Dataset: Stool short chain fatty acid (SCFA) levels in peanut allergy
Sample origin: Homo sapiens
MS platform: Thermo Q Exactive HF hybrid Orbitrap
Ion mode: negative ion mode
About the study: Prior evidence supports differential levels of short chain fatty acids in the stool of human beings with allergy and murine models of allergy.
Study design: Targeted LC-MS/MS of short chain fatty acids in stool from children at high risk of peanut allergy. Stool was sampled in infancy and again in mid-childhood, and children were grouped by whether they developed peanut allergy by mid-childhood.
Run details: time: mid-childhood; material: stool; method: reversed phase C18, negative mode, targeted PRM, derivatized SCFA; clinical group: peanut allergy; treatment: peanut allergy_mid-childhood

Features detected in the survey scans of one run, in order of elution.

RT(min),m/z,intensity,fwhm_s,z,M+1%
8.23,230.7664,2.8e4,12,-,-
8.24,205.8396,1.2e5,61,-,-
8.25,262.9122,2.8e4,62,-,-
8.25,265.8514,2.8e4,61,-,-
8.26,215.8685,6.7e4,62,-,-
8.29,325.0949,1.3e5,3,1,19
8.29,228.1607,3.2e4,5,-,-
8.29,299.0270,5.9e4,3,-,-
8.32,171.8313,5.6e4,24,-,-
8.33,209.8337,3.9e4,60,-,-
8.35,163.8968,3.6e4,60,-,-
8.38,316.1982,1.0e5,3,1,17
8.39,207.8367,1.2e5,60,-,-
8.42,417.1175,5.0e4,3,1,19
8.46,300.0995,6.5e4,3,1,20
8.46,346.1051,5.8e4,3,1,18
8.54,169.8333,1.7e5,58,-,-
8.55,167.8362,1.7e5,58,-,-
8.55,255.8225,3.8e4,60,-,-
8.61,379.2347,3.0e4,15,-,-
8.61,222.0521,6.2e4,3,1,11
8.63,456.1285,4.0e4,3,-,-
8.64,483.9976,2.9e4,3,1,36
8.64,230.9863,2.9e4,22,-,-
8.64,387.1068,1.6e6,3,1,17
8.64,423.0836,1.4e5,3,1,19
8.64,310.1607,1.0e5,3,1,17
8.64,450.1026,7.2e4,3,1,17
8.64,455.0944,4.5e4,3,1,18
8.66,221.0043,2.9e4,57,-,-
8.68,272.1299,6.0e4,3,1,19
8.70,347.2446,6.7e4,3,1,21
8.72,171.8313,5.8e4,7,-,-
8.72,198.0931,3.0e4,3,-,-
8.81,363.7747,5.3e4,3,-,-
8.81,263.8781,3.5e5,3,1,8
8.81,165.9785,1.9e5,3,1,9
8.81,267.8734,4.9e4,3,-,-
8.81,361.7769,3.3e4,3,-,-
8.81,365.7719,3.0e4,3,-,-
